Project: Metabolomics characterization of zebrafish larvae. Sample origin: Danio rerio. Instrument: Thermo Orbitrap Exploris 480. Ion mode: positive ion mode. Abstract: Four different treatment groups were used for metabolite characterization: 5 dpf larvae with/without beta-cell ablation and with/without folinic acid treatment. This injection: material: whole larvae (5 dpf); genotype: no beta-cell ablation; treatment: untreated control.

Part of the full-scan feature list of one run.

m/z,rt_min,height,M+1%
247.129,7.29,1.9e6,12
229.155,7.29,1.4e6,12
261.091,7.29,8.7e5,-
290.135,7.30,1.3e6,16
336.067,7.30,1.3e6,-
299.100,7.30,8.2e5,-
304.162,7.31,1.3e6,-
107.065,7.31,1.2e6,-
81.045,7.31,9.9e5,6
321.116,7.32,6.6e7,1
308.091,7.32,1.5e7,11
320.112,7.32,1.1e7,-
89.055,7.32,2.9e6,-
319.109,7.32,2.4e6,-
241.155,7.32,2.0e6,15
519.127,7.32,1.1e6,17
531.148,7.32,8.7e5,-
154.074,7.34,1.1e8,-
148.060,7.34,7.8e7,6
153.071,7.34,9.9e6,-
136.064,7.34,8.4e6,-
130.050,7.34,8.0e6,5
532.152,7.34,4.4e6,6
404.145,7.34,4.3e6,21
102.055,7.34,2.9e6,-
107.065,7.34,2.7e6,-
152.068,7.34,1.5e6,-
156.078,7.34,9.6e5,-
365.110,7.35,1.5e6,-
359.096,7.35,1.4e6,11
423.079,7.37,1.8e7,10
84.044,7.37,2.2e6,-
132.077,7.37,2.2e6,5
634.115,7.37,2.0e6,13
212.043,7.38,1.7e8,4
726.222,7.38,2.1e6,11
213.040,7.38,2.0e6,-
515.186,7.39,2.1e7,6
428.037,7.39,6.5e6,12
322.077,7.39,5.5e6,13
514.182,7.39,3.8e6,-
114.066,7.39,1.4e6,-
268.129,7.39,1.0e6,-
443.055,7.39,8.6e5,-
513.179,7.39,8.6e5,-
304.150,7.40,3.1e8,1
303.146,7.40,6.0e7,-
302.143,7.40,1.3e7,-
607.292,7.40,3.5e6,-
301.140,7.40,2.6e6,-
606.289,7.40,1.5e6,-
326.132,7.40,1.4e6,-
286.139,7.40,1.2e6,-
200.120,7.40,9.2e5,-
405.010,7.42,8.4e5,-
134.045,7.44,6.4e6,5
90.055,7.44,5.9e6,-
162.076,7.44,2.5e6,6
229.118,7.44,1.8e6,-
233.113,7.44,1.5e6,10
110.027,7.44,1.0e6,-
487.129,7.44,8.1e5,-
257.141,7.45,2.1e7,-
692.166,7.45,7.5e6,-
664.117,7.45,6.4e6,23
269.073,7.45,5.4e6,-
256.137,7.45,3.9e6,-
691.164,7.45,3.0e6,-
256.082,7.45,2.7e6,11
192.097,7.45,1.6e6,-
336.081,7.45,1.5e6,-
219.116,7.45,1.5e6,-
259.156,7.45,1.5e6,-
259.129,7.45,1.4e6,24
772.132,7.45,1.2e6,-
285.085,7.45,1.1e6,-
235.093,7.45,1.1e6,-
243.026,7.45,1.1e6,-
690.161,7.45,9.2e5,-
319.100,7.45,9.2e5,-
255.134,7.45,8.7e5,-
414.885,7.45,8.6e5,-
263.087,7.45,8.4e5,-
276.119,7.45,8.2e5,-
725.926,7.46,1.2e6,26
219.134,7.47,4.6e6,10
110.027,7.47,3.1e6,-
219.098,7.47,1.1e6,11
508.003,7.48,2.8e7,12
204.134,7.48,1.6e7,8
203.139,7.48,2.9e6,-
523.022,7.48,2.2e6,-
161.092,7.48,2.1e6,8
627.950,7.48,1.6e6,27
242.122,7.48,1.4e6,-
215.139,7.48,1.3e6,11
176.128,7.48,1.2e6,9
225.016,7.48,1.0e6,-
261.037,7.48,8.7e5,-
529.972,7.49,3.4e6,24
277.096,7.49,3.0e6,8
205.082,7.49,2.0e6,8
362.156,7.49,1.8e6,15
570.999,7.49,1.6e6,29
132.077,7.50,3.7e7,-
613.159,7.50,8.2e6,26
639.209,7.50,5.4e6,-
626.184,7.50,2.3e6,13
638.206,7.50,2.1e6,-
273.048,7.53,1.4e6,8
94.062,7.54,1.0e7,-
90.055,7.54,9.4e6,3
888.224,7.54,2.3e6,-
888.148,7.54,2.2e6,-
277.139,7.54,1.7e6,12
132.077,7.55,8.5e7,4
263.146,7.55,5.7e6,9
484.976,7.55,3.1e6,10
165.051,7.55,2.9e6,-
888.071,7.55,2.0e6,-
502.003,7.55,1.5e6,10
888.301,7.55,1.4e6,-
887.916,7.55,1.4e6,-
888.378,7.55,1.4e6,-
181.028,7.55,1.2e6,7
133.074,7.55,8.7e5,5
140.002,7.55,8.4e5,5
495.999,7.55,8.2e5,-
162.112,7.56,6.6e7,8
175.108,7.56,8.6e6,7
169.106,7.56,7.0e6,-
887.993,7.56,2.3e6,-
887.839,7.56,9.9e5,5
483.992,7.58,1.8e6,9
289.139,7.59,1.6e7,14
142.026,7.61,4.3e6,3
120.066,7.61,2.9e6,-
87.044,7.62,1.8e6,-
86.060,7.62,1.2e6,-
245.113,7.63,7.4e7,11
523.998,7.63,2.5e6,12
104.071,7.65,1.9e7,4
229.155,7.65,3.0e6,11
87.044,7.65,2.9e6,4
86.060,7.65,2.5e6,4
191.103,7.65,9.0e5,7
280.092,7.65,8.8e5,9
258.110,7.66,1.1e8,9
184.125,7.66,7.8e6,-
120.066,7.66,6.5e6,4
76.039,7.66,4.7e6,2
182.110,7.66,2.6e6,-
125.076,7.66,9.9e5,-
166.053,7.67,1.2e6,7
183.122,7.67,9.8e5,-
84.044,7.67,9.3e5,-
190.144,7.70,5.2e6,9
76.039,7.70,1.3e6,-
154.087,7.71,8.9e6,-
84.044,7.71,2.2e6,5
334.118,7.71,2.2e6,13
427.095,7.71,1.4e6,18
153.084,7.71,8.1e5,-
147.076,7.72,8.2e7,6
184.073,7.72,6.7e7,5
130.050,7.72,1.9e7,6
241.155,7.72,2.8e6,13
136.064,7.72,1.3e6,-
216.063,7.73,4.6e6,6
367.139,7.73,2.5e6,11
206.055,7.73,8.3e5,-
146.118,7.75,1.3e7,7
257.154,7.76,1.3e6,-
446.138,7.76,1.0e6,24
106.050,7.77,1.1e7,3
98.071,7.77,1.1e6,-
261.108,7.79,1.2e6,13
160.133,7.81,9.3e6,8
133.061,7.81,6.2e6,5
176.103,7.81,3.5e6,7
147.022,7.81,1.5e6,-
278.112,7.81,1.4e6,-
159.076,7.81,1.2e6,7
344.134,7.82,9.5e5,17
147.022,7.85,2.0e6,-
98.071,7.85,1.0e6,-
147.022,7.89,2.2e6,5
229.118,7.92,1.1e6,12
156.077,7.96,3.2e7,7
110.071,7.96,1.2e6,5
111.055,7.98,8.3e5,5
276.155,7.99,1.4e6,13
372.190,7.99,1.1e6,-
104.107,8.01,8.8e6,-
288.203,8.03,1.7e6,13
290.146,8.03,1.3e6,11
262.140,8.04,2.0e6,11
104.107,8.07,3.6e7,-
98.071,8.10,1.9e6,3
104.107,8.12,5.3e7,-
105.110,8.15,3.0e6,2
124.087,8.19,1.3e6,-
247.111,8.21,4.3e6,-
246.108,8.21,8.2e5,-
223.075,8.22,4.1e6,7
200.120,8.25,8.2e6,0
199.117,8.25,9.8e5,-
98.071,8.27,1.1e6,-
102.091,8.48,1.6e6,6
120.102,8.49,8.9e6,5
244.214,8.58,6.2e6,0
243.211,8.58,1.3e6,-
122.081,8.64,2.3e6,4
85.076,8.69,8.6e5,-
139.132,8.73,1.1e7,0
138.129,8.73,1.1e6,-
98.071,9.01,1.6e6,-
94.930,9.07,2.9e6,-
119.925,9.07,1.2e6,-
212.852,9.08,1.3e6,-
98.071,9.11,3.7e6,-
122.925,9.13,7.3e6,-
123.920,9.13,8.6e5,-
136.940,9.14,9.0e7,2
220.902,9.14,1.4e7,4
304.863,9.14,2.3e6,-
234.917,9.15,1.7e8,5
332.894,9.15,1.6e8,7
430.871,9.15,4.5e7,8
528.848,9.15,3.8e7,11
626.825,9.15,3.1e7,13
318.879,9.15,2.8e7,5
514.833,9.15,8.8e6,9
612.810,9.15,8.7e6,14
724.803,9.15,8.7e6,17
416.856,9.15,7.8e6,7
336.890,9.15,5.2e6,7
822.779,9.15,4.3e6,20
290.884,9.15,4.0e6,4
630.824,9.15,3.4e6,18
532.846,9.15,3.3e6,7
710.787,9.15,3.0e6,21
238.913,9.15,2.7e6,5
372.829,9.15,2.5e6,8
94.930,9.15,2.5e6,-
434.867,9.15,2.4e6,10
808.763,9.15,2.0e6,23
414.897,9.15,1.9e6,10
666.760,9.15,1.4e6,20
470.807,9.15,1.4e6,-
512.874,9.15,1.3e6,13
728.800,9.15,1.2e6,10
610.852,9.15,1.2e6,15
598.795,9.15,1.1e6,21
826.777,9.15,1.1e6,-
764.737,9.15,1.1e6,24
180.966,9.15,9.5e5,-
616.808,9.15,9.4e5,-
500.817,9.15,9.3e5,-
696.775,9.15,8.6e5,44
334.872,9.15,8.2e5,-
322.874,9.15,8.2e5,-
518.830,9.15,8.1e5,-
138.938,9.19,1.4e7,-
119.925,9.19,2.7e6,-
136.943,9.19,1.9e6,-
124.923,9.19,1.2e6,-
98.071,9.20,5.8e6,4
124.087,9.20,2.1e6,-
136.940,9.23,7.2e7,2
176.875,9.28,1.2e7,-
178.873,9.28,2.7e6,1
119.925,9.28,1.5e6,-
137.943,9.28,1.1e6,-
136.940,9.33,3.3e7,-
94.930,9.34,3.7e6,-
124.087,9.34,2.0e6,-
120.966,9.39,8.2e5,-
316.920,9.40,3.2e6,7
302.905,9.40,9.7e5,5
218.943,9.41,7.0e6,5
160.901,9.41,2.3e6,1
398.923,9.41,1.2e6,9
286.931,9.41,1.1e6,7
300.946,9.42,4.5e6,6
382.950,9.43,1.6e6,10
98.071,9.45,5.1e6,-
464.953,9.45,1.2e6,10
120.966,9.47,2.6e6,2
186.995,9.48,3.9e7,4
268.998,9.48,3.7e7,7
104.992,9.48,3.6e7,2
284.972,9.48,1.7e7,7
202.969,9.48,1.2e7,4
351.002,9.48,1.1e7,9
433.005,9.48,7.2e6,12
254.983,9.48,6.7e6,6
366.976,9.48,6.3e6,9
515.008,9.48,4.3e6,13
448.979,9.48,3.7e6,12
270.957,9.48,3.3e6,5
172.980,9.48,3.0e6,3
292.960,9.48,2.8e6,5
226.988,9.48,2.8e6,4
128.953,9.48,2.4e6,-
530.982,9.48,2.1e6,13
336.986,9.48,2.1e6,7
418.989,9.48,2.0e6,9
597.011,9.48,2.0e6,13
374.963,9.48,1.6e6,8
144.927,9.48,1.6e6,-
242.962,9.48,1.5e6,5
308.934,9.48,1.4e6,6
500.992,9.48,1.4e6,14
352.960,9.48,1.3e6,6
612.985,9.48,1.1e6,11
434.963,9.48,9.8e5,12
679.014,9.48,9.3e5,18
456.966,9.48,9.1e5,13
538.969,9.48,8.9e5,13
98.071,9.50,2.4e6,-
90.977,9.50,2.0e6,-
128.954,9.61,8.9e5,-
357.250,10.32,9.5e5,19
98.071,10.45,2.5e6,-
124.087,10.45,1.2e6,6
85.076,10.58,8.4e5,-
203.150,10.62,2.6e6,8
155.127,10.63,4.4e6,-
147.113,10.63,2.8e6,7
177.123,10.63,1.9e6,7
189.160,10.63,1.3e6,10
156.077,10.63,1.2e6,6
95.115,10.68,1.5e6,-
77.091,10.68,1.2e6,-
118.086,10.68,1.1e6,-
189.135,10.76,8.1e5,8
175.119,10.78,6.8e6,6
185.127,10.78,1.6e6,-
188.176,10.80,7.2e6,10
200.197,10.80,7.2e6,-
199.194,10.80,1.3e6,-
77.091,10.81,1.2e6,-
171.149,10.87,1.3e6,-
118.086,10.93,1.1e6,-
118.086,11.00,1.1e6,-
206.152,11.07,1.6e6,22
77.091,11.59,8.0e5,-
118.086,12.20,1.3e6,6
181.028,12.42,1.1e6,-
183.061,12.88,9.2e5,-
165.051,12.91,3.4e6,-
